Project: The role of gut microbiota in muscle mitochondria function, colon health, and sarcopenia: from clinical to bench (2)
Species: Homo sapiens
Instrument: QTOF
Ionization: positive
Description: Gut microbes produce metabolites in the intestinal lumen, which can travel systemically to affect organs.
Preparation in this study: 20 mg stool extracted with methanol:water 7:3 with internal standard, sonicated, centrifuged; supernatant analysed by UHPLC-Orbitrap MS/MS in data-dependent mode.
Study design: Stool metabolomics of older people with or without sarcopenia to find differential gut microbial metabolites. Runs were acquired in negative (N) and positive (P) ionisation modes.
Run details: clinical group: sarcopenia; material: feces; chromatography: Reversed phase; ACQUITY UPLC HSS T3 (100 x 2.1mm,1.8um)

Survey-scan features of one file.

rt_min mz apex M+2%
11.10 633.455 3.0e2 -
11.12 443.342 6.4e2 -
11.12 716.550 3.5e2 -
11.14 181.123 8.0e2 -
11.14 399.309 3.5e2 -
11.17 672.524 6.5e2 -
11.17 541.450 5.5e2 -
11.17 663.453 4.6e2 -
11.17 563.265 4.9e2 -
11.18 607.288 8.4e2 -
11.20 443.347 8.0e2 -
11.21 364.342 4.8e2 -
11.22 453.398 5.3e2 -
11.22 569.274 6.5e2 -
11.22 417.299 3.4e2 -
11.23 553.279 8.6e2 -
11.23 552.271 8.2e2 -
11.23 535.269 7.5e2 -
11.23 585.475 5.7e2 -
11.23 545.401 4.8e2 -
11.23 151.096 3.8e2 -
11.23 399.308 3.8e2 -
11.23 239.149 3.7e2 -
11.23 391.342 2.6e2 -
11.24 424.363 3.0e2 -
11.25 556.441 3.5e2 -
11.25 615.403 2.9e2 -
11.27 497.424 7.0e2 -
11.27 592.395 4.0e2 -
11.27 616.409 3.4e2 -
11.28 501.375 8.9e2 -
11.28 377.266 6.1e2 -
11.29 277.253 4.0e2 -
11.29 435.289 2.9e2 -
11.30 458.352 3.9e2 -
11.31 195.122 5.0e2 -
11.32 409.371 3.5e2 -
11.34 313.273 7.0e2 -
11.34 429.335 6.3e2 -
11.34 915.666 4.1e2 -
